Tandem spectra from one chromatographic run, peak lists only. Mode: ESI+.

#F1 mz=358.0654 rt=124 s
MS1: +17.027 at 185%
	73.047 / 9
	74.047 / 7
	91.058 / 100
	92.057 / 18
	92.062 / 13
	93.055 / 16
	135.976 / 6
	182.897 / 6
	191.107 / 41
	260.957 / 6
	284.029 / 8
	287.008 / 18
	288.006 / 44
	299.062 / 18
	300.062 / 88
	305.018 / 8
	358.066 / 37

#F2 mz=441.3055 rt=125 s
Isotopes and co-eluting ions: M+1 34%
	84.990 / 27
	175.045 / 100
	220.913 / 30
	245.721 / 30
	339.775 / 30
	350.975 / 29

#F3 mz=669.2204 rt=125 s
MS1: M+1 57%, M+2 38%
	59.061 / 100

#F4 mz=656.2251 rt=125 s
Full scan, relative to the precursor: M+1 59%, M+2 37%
	69.690 / 76
	80.390 / 86
	84.864 / 73
	112.279 / 79
	142.387 / 83
	142.740 / 86
	178.280 / 100
	410.305 / 88

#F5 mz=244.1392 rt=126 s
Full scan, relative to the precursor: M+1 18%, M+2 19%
	101.009 / 10
	119.019 / 100
	124.025 / 3
	137.030 / 57
	142.035 / 68
	160.046 / 28
	161.066 / 81
	179.053 / 3
	179.076 / 76
	184.082 / 6
	228.042 / 5

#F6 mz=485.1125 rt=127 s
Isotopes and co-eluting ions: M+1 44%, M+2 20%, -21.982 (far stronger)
	135.080 / 29
	137.978 / 28
	145.038 / 34
	270.090 / 30
	485.110 / 100

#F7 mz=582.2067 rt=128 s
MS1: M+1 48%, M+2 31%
	62.983 / 65
	218.192 / 73
	355.067 / 100
	367.761 / 61

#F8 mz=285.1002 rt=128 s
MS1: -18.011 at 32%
	225.043 / 100
	225.062 / 26
	227.021 / 16
	227.041 / 52
	229.001 / 4
	229.020 / 5
	247.011 / 4
	268.977 / 9

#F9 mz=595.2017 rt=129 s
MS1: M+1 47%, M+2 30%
	59.061 / 100

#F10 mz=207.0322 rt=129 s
	73.685 / 40
	92.161 / 100

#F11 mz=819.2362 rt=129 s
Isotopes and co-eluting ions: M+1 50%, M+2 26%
	59.061 / 100
	104.931 / 28
	105.020 / 34
	343.663 / 31

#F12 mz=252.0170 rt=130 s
	61.054 / 26
	77.010 / 30
	88.003 / 27
	167.056 / 74
	168.056 / 100
	210.173 / 31
	229.001 / 76
	230.997 / 56
	247.012 / 77

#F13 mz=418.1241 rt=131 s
	57.040 / 10
	91.058 / 49
	92.058 / 26
	135.081 / 27
	191.107 / 35
	209.118 / 20
	286.011 / 14
	287.009 / 17
	288.007 / 32
	358.068 / 100
	362.074 / 14

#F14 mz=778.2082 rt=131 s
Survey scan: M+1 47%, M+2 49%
	91.058 / 79
	178.017 / 83
	330.925 / 86
	472.676 / 71
	513.852 / 77
	514.655 / 84
	565.081 / 100
	625.766 / 71

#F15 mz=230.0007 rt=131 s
	128.884 / 85
	178.154 / 83
	230.002 / 100

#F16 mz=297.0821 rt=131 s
	73.048 / 5
	91.058 / 22
	225.043 / 11
	237.080 / 5
	256.264 / 11
	265.021 / 6
	266.999 / 15
	281.051 / 26
	283.030 / 100

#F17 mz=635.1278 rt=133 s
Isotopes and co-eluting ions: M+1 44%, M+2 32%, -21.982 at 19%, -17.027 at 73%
	56.747 / 10
	67.119 / 11
	71.226 / 11
	91.058 / 28
	111.262 / 14
	214.385 / 14
	228.444 / 11
	234.276 / 12
	238.612 / 15
	243.394 / 12
	635.136 / 100

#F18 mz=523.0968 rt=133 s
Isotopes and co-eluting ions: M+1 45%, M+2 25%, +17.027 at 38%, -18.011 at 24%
	73.048 / 19
	91.058 / 100
	167.056 / 28
	169.052 / 4
	223.063 / 3
	225.043 / 7
	285.008 / 4
	299.061 / 10
	301.059 / 7
	303.057 / 4
	344.976 / 4
	359.028 / 28
	400.986 / 5
	418.993 / 22

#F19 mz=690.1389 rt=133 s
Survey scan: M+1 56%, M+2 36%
	91.058 / 71
	167.056 / 100
	417.200 / 34
	425.137 / 37
	534.969 / 93
	560.593 / 31

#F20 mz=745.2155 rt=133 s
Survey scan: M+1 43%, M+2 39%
	59.061 / 100

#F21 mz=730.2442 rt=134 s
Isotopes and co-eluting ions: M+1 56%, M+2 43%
	59.977 / 66
	60.933 / 70
	310.261 / 75
	572.235 / 100

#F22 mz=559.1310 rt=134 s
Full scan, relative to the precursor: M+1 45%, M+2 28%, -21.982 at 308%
	91.058 / 5
	224.065 / 3
	225.062 / 4
	288.008 / 3
	301.061 / 3
	357.064 / 2
	358.068 / 5
	360.066 / 4
	441.150 / 3
	543.088 / 3
	559.131 / 100

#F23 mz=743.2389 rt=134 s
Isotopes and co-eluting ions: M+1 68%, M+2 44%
	59.061 / 100

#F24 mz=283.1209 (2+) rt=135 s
	223.064 / 55
	225.043 / 100
	227.022 / 10
	301.060 / 4

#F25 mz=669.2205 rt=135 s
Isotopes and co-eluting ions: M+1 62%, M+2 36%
	59.061 / 100
	91.058 / 4

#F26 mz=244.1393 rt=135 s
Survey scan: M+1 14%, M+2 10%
	101.009 / 10
	119.019 / 100
	137.030 / 69
	142.035 / 64
	160.045 / 38
	161.066 / 90
	179.076 / 89
	184.082 / 5

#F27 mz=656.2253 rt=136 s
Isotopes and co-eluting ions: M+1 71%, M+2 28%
	83.969 / 33
	86.044 / 48
	91.058 / 100
	143.105 / 47
	162.103 / 47
	163.101 / 38
	167.055 / 75
	394.296 / 47
	402.325 / 40

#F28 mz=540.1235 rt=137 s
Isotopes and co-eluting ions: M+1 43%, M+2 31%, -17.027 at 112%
	56.947 / 6
	73.048 / 17
	77.878 / 8
	91.058 / 100
	92.057 / 9
	119.859 / 7
	167.055 / 22
	199.936 / 8
	206.079 / 8
	223.063 / 19
	224.065 / 13
	225.042 / 12
	285.011 / 18
	287.010 / 11
	299.061 / 25
	344.978 / 10
	356.069 / 9
	358.068 / 17
	359.027 / 16
	400.987 / 10
	415.040 / 11
	418.995 / 93
	489.054 / 13

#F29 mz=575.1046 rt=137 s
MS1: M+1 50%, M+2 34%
	56.775 / 82
	61.841 / 73
	62.868 / 92
	75.656 / 85
	81.701 / 100
	197.247 / 96
	455.905 / 100

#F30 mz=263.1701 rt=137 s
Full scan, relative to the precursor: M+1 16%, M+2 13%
	101.009 / 6
	114.941 / 3
	119.019 / 76
	137.030 / 47
	161.041 / 9
	161.066 / 100
	179.052 / 6
	179.076 / 79
	203.034 / 4

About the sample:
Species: Homo sapiens
Mass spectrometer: Thermo Scientific Q Exactive Orbitrap
Material: cerebrospinal fluid
Treatment: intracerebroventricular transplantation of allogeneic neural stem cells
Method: lipidomics positive mode
Time: run-in start (before transplantation)
Clinical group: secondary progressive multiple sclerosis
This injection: time group: START
Dataset: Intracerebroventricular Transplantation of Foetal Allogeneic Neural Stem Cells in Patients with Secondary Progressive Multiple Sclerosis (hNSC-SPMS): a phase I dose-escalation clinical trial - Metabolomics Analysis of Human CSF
